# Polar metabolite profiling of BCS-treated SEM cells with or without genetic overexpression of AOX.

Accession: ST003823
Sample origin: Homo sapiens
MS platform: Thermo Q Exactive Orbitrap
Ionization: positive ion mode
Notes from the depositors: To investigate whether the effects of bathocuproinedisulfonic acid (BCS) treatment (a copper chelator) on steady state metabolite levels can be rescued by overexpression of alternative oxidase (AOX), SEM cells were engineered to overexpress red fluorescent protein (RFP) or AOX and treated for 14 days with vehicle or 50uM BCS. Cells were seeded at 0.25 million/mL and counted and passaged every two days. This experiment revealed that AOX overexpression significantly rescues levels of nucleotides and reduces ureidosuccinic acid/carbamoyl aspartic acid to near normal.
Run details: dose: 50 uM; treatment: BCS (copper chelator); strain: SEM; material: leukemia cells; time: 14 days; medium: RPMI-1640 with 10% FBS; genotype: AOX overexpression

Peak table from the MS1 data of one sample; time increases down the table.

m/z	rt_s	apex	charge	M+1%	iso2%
781.295	1078	2.6e5	2	90	-
765.732	1078	2.5e5	1	59	-
226.904	1078	1.8e5	-	-	-
261.130	1078	1.5e5	-	-	-
77.642	1078	1.4e5	-	-	-
75.199	1078	1.3e5	-	-	-
938.272	1078	1.3e5	-	-	-
949.756	1078	1.3e5	-	-	-
907.269	1078	1.3e5	-	-	-
274.790	1078	1.2e5	-	-	-
84.970	1078	1.1e5	-	-	-
792.788	1078	1.0e5	-	-	-
104.992	1078	9.9e4	-	-	-
132.101	1078	8.4e4	-	-	-
813.768	1079	6.1e5	-	-	-
128.913	1079	5.5e5	-	-	-
488.840	1079	5.2e5	-	-	-
976.658	1079	4.5e5	-	-	-
593.829	1079	4.0e5	1	55	-
972.712	1079	3.5e5	-	-	-
593.803	1079	3.5e5	-	-	-
689.766	1079	3.3e5	-	-	-
422.883	1079	2.7e5	-	-	-
398.838	1079	2.7e5	-	-	-
817.713	1079	2.4e5	-	-	-
572.817	1079	2.3e5	-	-	-
234.076	1079	2.3e5	-	-	-
356.911	1079	2.1e5	-	-	-
844.715	1079	2.0e5	-	-	-
803.277	1079	1.9e5	2	90	-
532.831	1079	1.7e5	-	-	-
750.293	1079	1.6e5	-	-	-
772.277	1079	1.6e5	-	-	-
504.803	1079	1.6e5	-	-	-
447.344	1079	1.5e5	-	-	-
678.805	1079	1.5e5	-	-	-
102.974	1079	1.5e5	-	-	-
688.796	1079	1.2e5	-	-	-
215.124	1079	1.1e5	-	-	-
82.089	1079	9.8e4	-	-	-
937.771	1081	5.3e5	-	-	-
234.927	1081	5.3e5	-	-	-
908.739	1081	5.1e5	-	-	-
274.922	1081	4.9e5	-	-	-
509.848	1081	4.7e5	1	54	-
128.961	1081	4.5e5	-	-	-
835.750	1081	4.5e5	-	-	-
981.731	1081	4.0e5	-	-	-
340.858	1081	3.5e5	-	-	-
340.901	1081	3.1e5	-	-	-
234.933	1081	2.5e5	-	-	-
758.810	1081	2.4e5	-	-	-
340.896	1081	2.4e5	-	-	-
332.914	1081	2.3e5	-	-	-
317.914	1081	2.3e5	-	-	-
331.207	1081	2.1e5	-	-	-
686.322	1081	2.1e5	-	-	-
770.304	1081	2.0e5	-	-	-
72.757	1081	1.8e5	-	-	-
266.943	1081	1.8e5	-	-	-
865.277	1081	1.8e5	-	-	-
462.876	1081	1.8e5	-	-	-
887.258	1081	1.5e5	-	-	-
784.770	1081	1.4e5	-	-	-
408.867	1081	1.3e5	-	-	-
920.235	1081	1.3e5	-	-	-
275.031	1081	1.3e5	-	-	-
73.195	1081	1.3e5	-	-	-
544.844	1081	1.2e5	-	-	-
115.123	1081	1.2e5	-	-	-
89.416	1081	1.0e5	-	-	-
91.859	1081	8.4e4	-	-	-
82.026	1081	7.9e4	-	-	-
685.821	1082	6.3e5	-	-	-
917.761	1082	6.3e5	-	-	-
939.744	1082	5.7e5	-	-	-
539.845	1082	5.5e5	-	-	-
601.844	1082	4.2e5	-	-	-
778.820	1082	4.1e5	-	-	-
979.758	1082	3.7e5	-	-	-
895.776	1082	3.6e5	-	-	-
572.801	1082	3.6e5	-	-	-
170.950	1082	3.2e5	-	-	-
426.866	1082	2.9e5	-	-	-
739.307	1082	2.8e5	2	99	-
213.145	1082	2.6e5	-	-	-
528.852	1082	2.4e5	-	-	-
163.132	1082	2.4e5	-	-	-
773.746	1082	2.3e5	-	-	-
823.288	1082	2.2e5	2	91	-
635.316	1082	2.2e5	-	-	-
604.318	1082	2.1e5	-	-	-
854.283	1082	2.1e5	-	-	-
646.307	1082	2.0e5	-	-	-
949.258	1082	1.8e5	-	-	-
699.287	1082	1.8e5	-	-	-
867.248	1082	1.7e5	-	-	-
926.779	1082	1.7e5	-	-	-
876.267	1082	1.5e5	-	-	-
946.783	1082	1.4e5	-	-	-
442.898	1082	1.4e5	-	-	-
286.927	1082	1.3e5	-	-	-
885.787	1082	1.3e5	-	-	-
70.315	1082	1.1e5	-	-	-
85.219	1082	9.6e4	-	-	-
79.646	1082	7.4e4	-	-	-
853.783	1083	5.6e5	-	-	-
855.756	1083	5.6e5	-	-	-
610.859	1083	5.5e5	-	-	-
157.083	1083	5.5e5	-	-	-
709.776	1083	5.0e5	-	-	-
815.740	1083	3.5e5	-	-	-
919.732	1083	2.9e5	-	-	-
332.867	1083	2.9e5	-	-	-
761.285	1083	2.8e5	2	80	-
889.738	1083	2.7e5	-	-	-
719.297	1083	2.7e5	-	-	-
728.315	1083	2.5e5	-	-	-
677.304	1083	2.4e5	-	-	-
666.317	1083	2.1e5	2	101	-
697.314	1083	2.1e5	2	66	-
169.979	1083	2.0e5	-	-	-
722.772	1083	2.0e5	-	-	-
438.877	1083	1.8e5	-	-	-
248.930	1083	1.8e5	-	-	-
834.278	1083	1.7e5	2	101	-
710.278	1083	1.7e5	-	-	-
929.253	1083	1.6e5	2	162	-
75.200	1083	1.6e5	-	-	-
868.719	1083	1.6e5	-	-	-
845.266	1083	1.5e5	2	134	-
930.722	1083	1.5e5	-	-	-
859.700	1083	1.5e5	-	-	-
890.699	1083	1.5e5	-	-	-
185.114	1083	1.5e5	-	-	-
236.932	1083	1.4e5	-	-	-
918.261	1083	1.3e5	-	-	-
77.640	1083	1.0e5	-	-	-
100.752	1083	8.9e4	-	-	-
561.825	1085	6.3e5	-	-	-
667.788	1085	5.7e5	-	-	-
959.748	1085	4.8e5	-	-	-
398.882	1085	3.9e5	-	-	-
793.757	1085	3.7e5	-	-	-
84.963	1085	3.6e5	-	-	-
316.919	1085	3.5e5	-	-	-
111.091	1085	3.1e5	-	-	-
961.720	1085	3.1e5	-	-	-
659.271	1085	2.7e5	-	-	-
877.739	1085	2.6e5	-	-	-
792.286	1085	2.4e5	-	-	-
168.938	1085	2.4e5	-	-	-
921.705	1085	2.3e5	-	-	-
960.249	1085	2.3e5	-	-	-
70.753	1085	2.2e5	-	-	-
302.903	1085	2.2e5	-	-	-
708.306	1085	2.1e5	-	-	-
615.305	1085	2.1e5	-	-	-
316.905	1085	1.9e5	-	-	-
542.321	1085	1.9e5	-	-	-
294.872	1085	1.8e5	-	-	-
971.241	1085	1.5e5	-	-	-
441.295	1085	1.5e5	-	-	-
898.251	1085	1.4e5	2	82	-
484.894	1085	1.4e5	-	-	-
80.085	1085	1.3e5	-	-	-
940.246	1085	1.2e5	-	-	-
142.966	1085	1.2e5	-	-	-
86.974	1085	1.1e5	-	-	-
886.757	1086	5.9e5	-	-	-
824.759	1086	5.9e5	-	-	-
519.837	1086	5.8e5	-	-	-
970.738	1086	4.8e5	-	-	-
625.797	1086	4.6e5	-	-	-
897.749	1086	4.3e5	1	27	-
941.709	1086	3.9e5	-	-	-
435.852	1086	3.5e5	-	-	-
837.715	1086	2.9e5	-	-	-
991.752	1086	2.3e5	-	-	-
73.196	1086	2.3e5	-	-	-
497.854	1086	2.0e5	-	-	-
992.722	1086	2.0e5	-	-	-
122.096	1086	1.9e5	-	-	-
741.280	1086	1.8e5	-	-	-
239.088	1086	1.7e5	-	-	-
125.071	1086	1.5e5	-	-	-
171.138	1086	1.4e5	-	-	-
712.250	1086	1.4e5	-	-	-
593.328	1086	1.4e5	-	-	-
378.877	1086	1.4e5	-	-	-
82.527	1086	8.4e4	-	-	-
643.833	1088	5.8e5	-	-	-
425.865	1088	5.1e5	-	-	-
526.829	1088	4.9e5	-	-	-
677.805	1088	4.3e5	-	-	-
762.756	1088	3.5e5	-	-	-
674.829	1088	3.4e5	-	-	-
465.883	1088	3.4e5	-	-	-
413.264	1088	3.1e5	-	-	-
466.884	1088	2.5e5	-	-	-
